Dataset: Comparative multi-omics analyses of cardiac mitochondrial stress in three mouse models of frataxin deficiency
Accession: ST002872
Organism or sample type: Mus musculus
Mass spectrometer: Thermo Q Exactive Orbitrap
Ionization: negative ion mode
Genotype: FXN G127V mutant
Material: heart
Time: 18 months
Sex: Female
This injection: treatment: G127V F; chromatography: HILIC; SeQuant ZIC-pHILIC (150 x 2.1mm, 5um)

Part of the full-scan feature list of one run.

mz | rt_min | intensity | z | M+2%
214.033 | 11.75 | 1.0e5 | - | -
229.998 | 11.75 | 5.8e4 | - | -
150.001 | 11.75 | 4.4e4 | - | -
94.981 | 11.75 | 3.9e4 | - | -
151.999 | 11.75 | 3.6e4 | - | -
143.976 | 11.75 | 2.7e4 | - | -
109.008 | 11.75 | 2.3e4 | - | -
202.987 | 11.75 | 2.2e4 | - | -
139.999 | 11.75 | 2.1e4 | - | -
230.007 | 11.75 | 1.9e4 | - | -
289.026 | 11.75 | 1.8e4 | - | -
231.062 | 11.77 | 1.7e5 | - | -
99.006 | 11.77 | 7.9e4 | - | -
309.031 | 11.77 | 5.8e4 | - | -
274.104 | 11.77 | 5.3e4 | - | -
231.955 | 11.77 | 3.8e4 | - | -
156.001 | 11.77 | 2.0e4 | - | -
208.028 | 11.77 | 1.9e4 | - | -
187.072 | 11.77 | 1.8e4 | - | -
324.996 | 11.77 | 1.7e4 | - | -
110.985 | 11.79 | 1.2e5 | - | -
304.078 | 11.79 | 9.4e4 | - | -
154.026 | 11.79 | 4.0e4 | - | -
214.021 | 11.79 | 3.9e4 | - | -
217.007 | 11.79 | 3.6e4 | - | -
251.989 | 11.79 | 3.1e4 | - | -
189.989 | 11.79 | 3.1e4 | - | -
479.093 | 11.79 | 2.3e4 | - | -
177.047 | 11.79 | 2.3e4 | - | -
279.027 | 11.79 | 2.2e4 | - | -
137.003 | 11.79 | 2.2e4 | - | -
195.041 | 11.79 | 1.5e4 | - | -
636.198 | 11.81 | 1.2e5 | 1 | -
236.015 | 11.81 | 6.8e4 | - | -
203.023 | 11.81 | 4.9e4 | - | -
182.009 | 11.81 | 2.6e4 | - | -
89.045 | 11.81 | 2.1e4 | - | -
132.041 | 11.81 | 2.0e4 | - | -
247.093 | 11.81 | 1.7e4 | - | -
118.969 | 11.81 | 1.6e4 | - | -
284.267 | 11.81 | 1.5e4 | - | -
134.894 | 11.83 | 1.2e5 | - | -
157.050 | 11.83 | 1.2e5 | - | -
127.999 | 11.83 | 6.9e4 | - | -
261.073 | 11.83 | 5.9e4 | - | -
136.891 | 11.83 | 3.3e4 | - | -
350.055 | 11.83 | 2.3e4 | - | -
160.025 | 11.83 | 1.6e4 | - | -
247.049 | 11.85 | 1.2e5 | - | -
278.981 | 11.85 | 2.6e4 | - | -
312.001 | 11.85 | 2.2e4 | - | -
177.048 | 11.85 | 2.0e4 | - | -
142.998 | 11.85 | 1.7e4 | - | -
144.045 | 11.85 | 1.5e4 | - | -
563.182 | 11.87 | 1.2e5 | 1 | -
503.162 | 11.87 | 9.9e4 | 1 | -
242.052 | 11.87 | 9.2e4 | - | -
194.906 | 11.87 | 8.0e4 | - | -
101.061 | 11.87 | 5.1e4 | - | -
341.109 | 11.87 | 3.3e4 | - | -
175.047 | 11.87 | 2.9e4 | - | -
217.083 | 11.87 | 2.4e4 | - | -
116.928 | 11.90 | 1.0e5 | - | -
174.992 | 11.90 | 6.5e4 | - | -
127.999 | 11.90 | 6.2e4 | - | -
89.027 | 11.90 | 5.2e4 | - | -
539.138 | 11.90 | 3.9e4 | - | -
223.020 | 11.90 | 3.8e4 | - | -
116.972 | 11.90 | 3.7e4 | - | -
218.006 | 11.90 | 3.5e4 | - | -
308.099 | 11.90 | 3.2e4 | - | -
428.058 | 11.90 | 3.0e4 | - | -
273.038 | 11.90 | 2.8e4 | - | -
299.006 | 11.90 | 2.6e4 | - | -
148.015 | 11.90 | 2.6e4 | - | -
192.958 | 11.90 | 2.4e4 | - | -
225.061 | 11.92 | 1.5e5 | - | -
270.102 | 11.92 | 5.8e4 | - | -
230.022 | 11.92 | 4.0e4 | - | -
175.061 | 11.92 | 3.7e4 | - | -
283.029 | 11.92 | 3.4e4 | - | -
243.062 | 11.92 | 3.1e4 | - | -
695.187 | 11.92 | 2.6e4 | - | -
183.008 | 11.92 | 2.2e4 | - | -
103.044 | 11.92 | 2.1e4 | - | -
233.078 | 11.92 | 1.8e4 | - | -
326.026 | 11.92 | 1.8e4 | - | -
112.012 | 11.92 | 1.6e4 | - | -
200.056 | 11.94 | 1.1e5 | - | -
357.104 | 11.94 | 6.8e4 | - | -
382.101 | 11.94 | 5.0e4 | - | -
202.026 | 11.94 | 3.6e4 | - | -
162.041 | 11.94 | 2.1e4 | - | -
540.052 | 11.94 | 2.1e4 | - | -
304.044 | 11.96 | 9.3e4 | - | -
248.984 | 11.96 | 9.3e4 | - | -
675.175 | 11.96 | 7.4e4 | - | -
222.015 | 11.96 | 7.3e4 | - | -
328.995 | 11.96 | 4.0e4 | - | -
258.038 | 11.96 | 4.0e4 | - | -
212.962 | 11.96 | 2.7e4 | - | -
320.075 | 11.96 | 2.4e4 | - | -
105.038 | 11.96 | 1.6e4 | - | -
170.998 | 11.98 | 9.9e4 | - | -
351.070 | 11.98 | 7.2e4 | - | -
478.090 | 11.98 | 6.7e4 | - | -
281.045 | 11.98 | 5.0e4 | - | -
376.065 | 11.98 | 3.8e4 | - | -
296.021 | 11.98 | 3.7e4 | - | -
228.965 | 11.98 | 2.7e4 | - | -
614.123 | 11.98 | 2.4e4 | - | -
333.059 | 11.98 | 2.3e4 | - | -
274.141 | 11.98 | 2.1e4 | - | -
175.051 | 11.98 | 2.1e4 | - | -
175.017 | 11.98 | 2.0e4 | - | -
327.114 | 11.98 | 1.9e4 | - | -
472.062 | 12.00 | 1.4e5 | 1 | -
334.007 | 12.00 | 1.1e5 | 1 | -
125.900 | 12.00 | 2.7e4 | - | -
234.002 | 12.00 | 2.5e4 | - | -
118.005 | 12.00 | 2.4e4 | - | -
146.013 | 12.00 | 2.3e4 | - | -
263.035 | 12.00 | 2.3e4 | - | -
109.008 | 12.00 | 2.0e4 | - | -
122.976 | 12.00 | 1.9e4 | - | -
80.975 | 12.00 | 1.8e4 | - | -
371.019 | 12.00 | 1.7e4 | - | -
105.960 | 12.02 | 1.8e5 | - | -
402.986 | 12.02 | 1.5e5 | - | -
537.015 | 12.02 | 1.2e5 | - | -
518.069 | 12.02 | 9.3e4 | - | -
506.021 | 12.02 | 6.7e4 | - | -
271.931 | 12.02 | 4.4e4 | - | -
150.001 | 12.02 | 4.3e4 | - | -
116.983 | 12.02 | 4.1e4 | - | -
266.089 | 12.02 | 4.0e4 | - | -
382.047 | 12.02 | 3.7e4 | - | -
384.976 | 12.02 | 3.5e4 | - | -
468.032 | 12.02 | 3.2e4 | - | -
217.119 | 12.02 | 3.1e4 | - | -
333.120 | 12.02 | 2.2e4 | - | -
153.056 | 12.02 | 2.1e4 | - | -
114.030 | 12.02 | 2.0e4 | - | -
284.267 | 12.02 | 1.8e4 | - | -
369.020 | 12.02 | 1.5e4 | - | -
199.097 | 12.02 | 1.5e4 | - | -
365.002 | 12.04 | 1.7e5 | - | -
364.037 | 12.04 | 8.1e4 | - | -
268.983 | 12.04 | 6.7e4 | - | -
150.991 | 12.04 | 5.8e4 | - | -
390.044 | 12.04 | 3.6e4 | - | -
486.043 | 12.04 | 3.1e4 | - | -
709.029 | 12.04 | 2.7e4 | - | -
678.034 | 12.04 | 2.5e4 | - | -
137.940 | 12.04 | 1.9e4 | - | -
529.117 | 12.04 | 1.8e4 | - | -
125.044 | 12.04 | 1.6e4 | - | -
281.031 | 12.06 | 5.6e4 | - | -
141.019 | 12.06 | 5.5e4 | - | -
366.965 | 12.06 | 3.8e4 | - | -
169.098 | 12.06 | 2.3e4 | - | -
268.937 | 12.06 | 2.1e4 | - | -
367.064 | 12.06 | 2.0e4 | - | -
138.028 | 12.06 | 1.9e4 | - | -
188.035 | 12.06 | 1.7e4 | - | -
205.071 | 12.08 | 6.4e4 | - | -
365.049 | 12.08 | 5.3e4 | - | -
204.030 | 12.08 | 2.5e4 | - | -
238.039 | 12.08 | 1.9e4 | - | -
558.997 | 12.08 | 1.8e4 | - | -
423.030 | 12.08 | 1.7e4 | - | -
182.013 | 12.11 | 4.2e4 | - | -
730.078 | 12.11 | 4.1e4 | - | -
170.947 | 12.11 | 3.8e4 | - | -
112.023 | 12.11 | 3.3e4 | - | -
261.001 | 12.11 | 2.9e4 | - | -
158.127 | 12.11 | 2.0e4 | - | -
140.007 | 12.11 | 1.9e4 | - | -
303.013 | 12.11 | 1.9e4 | - | -
187.072 | 12.11 | 1.6e4 | - | -
230.015 | 12.13 | 3.5e4 | - | -
415.041 | 12.13 | 3.5e4 | - | -
125.900 | 12.13 | 3.1e4 | - | -
170.949 | 12.13 | 2.9e4 | - | -
185.118 | 12.13 | 2.6e4 | - | -
365.037 | 12.13 | 2.4e4 | - | -
131.054 | 12.13 | 2.0e4 | - | -
130.014 | 12.13 | 2.0e4 | - | -
348.059 | 12.13 | 1.9e4 | - | -
205.025 | 12.13 | 1.7e4 | - | -
250.973 | 12.13 | 1.6e4 | - | -
448.113 | 12.15 | 6.8e4 | - | -
177.048 | 12.15 | 2.0e4 | - | -
144.045 | 12.15 | 1.7e4 | - | -
337.055 | 12.17 | 7.2e4 | - | -
580.046 | 12.17 | 2.5e4 | - | -
195.041 | 12.17 | 1.9e4 | - | -
185.057 | 12.17 | 1.7e4 | - | -
175.037 | 12.17 | 1.7e4 | - | -
475.046 | 12.19 | 5.3e4 | - | -
464.047 | 12.19 | 3.6e4 | - | -
319.043 | 12.19 | 2.6e4 | - | -
189.052 | 12.19 | 2.5e4 | - | -
211.001 | 12.19 | 2.0e4 | - | -
143.054 | 12.19 | 1.6e4 | - | -
145.041 | 12.19 | 1.5e4 | - | -
382.042 | 12.21 | 6.8e4 | - | -
171.041 | 12.21 | 6.4e4 | - | -
221.060 | 12.21 | 2.3e4 | - | -
332.075 | 12.21 | 1.4e4 | - | -
325.014 | 12.23 | 7.7e4 | - | -
127.999 | 12.23 | 7.1e4 | - | -
598.036 | 12.23 | 4.8e4 | - | -
313.044 | 12.23 | 3.5e4 | - | -
498.076 | 12.23 | 2.4e4 | - | -
352.082 | 12.23 | 1.6e4 | - | -
114.936 | 12.25 | 1.1e5 | - | -
647.064 | 12.25 | 7.3e4 | - | -
366.067 | 12.25 | 5.0e4 | - | -
151.514 | 12.25 | 4.2e4 | - | -
421.006 | 12.25 | 3.5e4 | - | -
100.961 | 12.25 | 3.3e4 | - | -
345.010 | 12.25 | 1.9e4 | - | -
110.001 | 12.25 | 1.8e4 | - | -
192.018 | 12.27 | 1.4e5 | - | -
534.065 | 12.27 | 4.8e4 | - | -
421.064 | 12.27 | 3.8e4 | - | -
120.981 | 12.27 | 3.6e4 | - | -
128.030 | 12.27 | 3.2e4 | - | -
180.066 | 12.27 | 3.2e4 | - | -
125.900 | 12.27 | 3.1e4 | - | -
144.038 | 12.27 | 2.9e4 | - | -
147.035 | 12.27 | 2.0e4 | - | -
515.055 | 12.30 | 1.7e5 | 1 | -
218.030 | 12.30 | 1.3e5 | - | -
637.057 | 12.30 | 1.1e5 | - | -
232.010 | 12.30 | 8.2e4 | - | -
533.066 | 12.30 | 8.0e4 | - | -
750.057 | 12.30 | 7.3e4 | - | -
152.010 | 12.30 | 5.4e4 | - | -
273.038 | 12.30 | 4.9e4 | - | -
627.068 | 12.30 | 4.6e4 | - | -
659.039 | 12.30 | 4.2e4 | - | -
124.051 | 12.30 | 3.8e4 | - | -
514.067 | 12.30 | 3.4e4 | - | -
422.954 | 12.30 | 2.8e4 | - | -
405.031 | 12.30 | 2.3e4 | - | -
80.975 | 12.30 | 2.2e4 | - | -
119.039 | 12.30 | 2.0e4 | - | -
429.050 | 12.30 | 1.9e4 | - | -
127.076 | 12.30 | 1.6e4 | - | -
159.041 | 12.30 | 1.5e4 | - | -
493.026 | 12.32 | 7.5e4 | - | -
567.063 | 12.32 | 4.4e4 | - | -
88.012 | 12.32 | 2.6e4 | - | -
147.036 | 12.32 | 2.4e4 | - | -
186.041 | 12.32 | 2.3e4 | - | -
243.062 | 12.32 | 2.2e4 | - | -
191.029 | 12.32 | 1.6e4 | - | -
99.045 | 12.34 | 1.1e5 | - | -
508.011 | 12.34 | 8.2e4 | - | -
730.061 | 12.34 | 4.8e4 | - | -
402.061 | 12.34 | 4.6e4 | - | -
189.040 | 12.34 | 3.8e4 | - | -
132.038 | 12.34 | 2.9e4 | - | -
331.043 | 12.34 | 2.8e4 | - | -
523.989 | 12.34 | 2.4e4 | - | -
277.057 | 12.34 | 2.1e4 | - | -
105.038 | 12.34 | 1.7e4 | - | -
613.139 | 12.36 | 1.6e5 | 1 | -
130.022 | 12.36 | 1.3e5 | - | -
448.004 | 12.36 | 1.1e5 | - | -
853.050 | 12.36 | 8.7e4 | 1 | -
151.514 | 12.36 | 5.9e4 | - | -
203.067 | 12.36 | 4.6e4 | - | -
83.014 | 12.36 | 4.1e4 | - | -
256.078 | 12.36 | 3.4e4 | - | -
425.998 | 12.36 | 2.2e4 | - | -
682.104 | 12.36 | 2.1e4 | - | -
181.050 | 12.36 | 1.9e4 | - | -
147.025 | 12.36 | 1.7e4 | - | -
419.068 | 12.38 | 1.8e5 | 1 | -
298.024 | 12.38 | 1.5e5 | - | -
165.040 | 12.38 | 1.1e5 | - | -
435.054 | 12.38 | 1.1e5 | - | -
316.034 | 12.38 | 1.0e5 | - | -
268.916 | 12.38 | 5.6e4 | - | -
387.117 | 12.38 | 5.3e4 | - | -
413.025 | 12.38 | 3.4e4 | - | -
427.053 | 12.38 | 2.7e4 | - | -
120.035 | 12.38 | 2.5e4 | - | -
596.020 | 12.38 | 2.4e4 | - | -
154.993 | 12.38 | 2.2e4 | - | -
89.002 | 12.38 | 1.9e4 | - | -
665.214 | 12.40 | 9.7e4 | 1 | -
453.065 | 12.40 | 6.4e4 | - | -
670.056 | 12.40 | 4.4e4 | - | -
725.235 | 12.40 | 3.5e4 | - | -
175.051 | 12.40 | 2.1e4 | - | -
114.002 | 12.40 | 1.8e4 | - | -
159.030 | 12.42 | 7.2e4 | - | -
628.055 | 12.42 | 5.4e4 | - | -
872.081 | 12.42 | 3.3e4 | - | -
875.031 | 12.42 | 2.3e4 | - | -
333.059 | 12.44 | 1.3e5 | - | -
112.012 | 12.44 | 2.7e4 | - | -
369.021 | 12.44 | 2.7e4 | - | -
192.030 | 12.44 | 2.3e4 | - | -
165.055 | 12.44 | 1.9e4 | - | -
109.008 | 12.44 | 1.5e4 | - | -
608.078 | 12.46 | 7.9e4 | - | -
176.035 | 12.46 | 5.0e4 | - | -
116.934 | 12.46 | 4.9e4 | - | -
467.035 | 12.46 | 4.4e4 | - | -
774.068 | 12.46 | 2.9e4 | - | -
130.998 | 12.46 | 2.5e4 | - | -
399.009 | 12.46 | 2.3e4 | - | -
173.009 | 12.49 | 1.3e5 | - | -
123.902 | 12.49 | 8.8e4 | - | -
421.039 | 12.49 | 8.5e4 | - | -
133.999 | 12.49 | 7.2e4 | - | -
290.034 | 12.49 | 6.7e4 | - | -
439.049 | 12.49 | 5.3e4 | - | -
394.021 | 12.49 | 4.8e4 | - | -
150.001 | 12.49 | 3.7e4 | - | -
125.900 | 12.49 | 3.0e4 | - | -
121.041 | 12.49 | 3.0e4 | - | -
243.045 | 12.49 | 2.9e4 | - | -
409.043 | 12.49 | 2.7e4 | - | -
169.098 | 12.49 | 1.5e4 | - | -
252.018 | 12.51 | 1.4e5 | - | -
341.004 | 12.51 | 1.4e5 | - | -
116.985 | 12.51 | 8.6e4 | - | -
454.042 | 12.51 | 4.8e4 | - | -
190.018 | 12.51 | 3.5e4 | - | -
177.048 | 12.51 | 2.3e4 | - | -
273.008 | 12.51 | 2.0e4 | - | -
266.968 | 12.53 | 1.2e5 | - | -
254.034 | 12.53 | 6.9e4 | - | -
643.957 | 12.53 | 4.5e4 | - | -
166.014 | 12.53 | 4.5e4 | - | -
421.005 | 12.53 | 4.1e4 | - | -
362.086 | 12.53 | 3.6e4 | - | -
194.046 | 12.53 | 2.9e4 | - | -
543.029 | 12.53 | 2.7e4 | - | -
89.046 | 12.53 | 1.9e4 | - | -
129.970 | 12.53 | 1.7e4 | - | -
523.998 | 12.55 | 1.7e5 | 1 | -
117.026 | 12.55 | 1.4e5 | - | -
189.051 | 12.55 | 7.3e4 | - | -
621.975 | 12.55 | 6.4e4 | - | -
100.012 | 12.55 | 4.8e4 | - | -
610.165 | 12.55 | 4.5e4 | - | -
738.982 | 12.55 | 4.5e4 | - | -
199.022 | 12.55 | 3.6e4 | - | -
115.051 | 12.55 | 3.3e4 | - | -
116.043 | 12.55 | 2.7e4 | - | -
121.004 | 12.55 | 2.1e4 | - | -
268.983 | 12.57 | 1.8e5 | - | -
342.989 | 12.57 | 7.7e4 | - | -
141.019 | 12.57 | 5.5e4 | - | -
161.024 | 12.57 | 5.4e4 | - | -
154.975 | 12.57 | 3.5e4 | - | -
125.044 | 12.57 | 2.5e4 | - | -
275.023 | 12.57 | 2.3e4 | - | -
203.104 | 12.59 | 1.3e5 | - | -
402.995 | 12.59 | 9.5e4 | - | -
149.061 | 12.59 | 6.1e4 | - | -
149.034 | 12.59 | 5.5e4 | - | -
424.965 | 12.59 | 5.3e4 | - | -
444.032 | 12.59 | 4.8e4 | - | -
96.964 | 12.59 | 4.1e4 | - | -
139.003 | 12.59 | 4.1e4 | - | -
505.988 | 12.59 | 3.0e4 | - | -
396.046 | 12.59 | 2.9e4 | - | -
192.067 | 12.59 | 2.9e4 | - | -
116.713 | 12.59 | 2.8e4 | - | -
111.028 | 12.59 | 2.7e4 | - | -
399.046 | 12.59 | 2.7e4 | - | -
163.061 | 12.59 | 2.4e4 | - | -
158.925 | 12.61 | 1.2e5 | - | -
510.859 | 12.61 | 1.1e5 | - | -
74.033 | 12.61 | 7.4e4 | - | -
237.988 | 12.61 | 6.8e4 | - | -
608.836 | 12.61 | 6.5e4 | - | -
258.038 | 12.61 | 4.7e4 | - | -
782.806 | 12.61 | 3.5e4 | - | -
353.052 | 12.61 | 3.5e4 | - | -
366.960 | 12.61 | 3.4e4 | - | -
392.904 | 12.61 | 3.4e4 | - | -
706.811 | 12.61 | 3.1e4 | - | -
184.985 | 12.61 | 2.9e4 | - | -
159.965 | 12.61 | 2.5e4 | - | -
586.854 | 12.63 | 1.4e5 | - | -
178.940 | 12.63 | 1.2e5 | - | -
245.006 | 12.63 | 1.2e5 | - | -
112.040 | 12.63 | 1.1e5 | - | -
298.069 | 12.63 | 9.4e4 | - | -
117.027 | 12.63 | 8.5e4 | - | -
117.004 | 12.63 | 6.6e4 | - | -
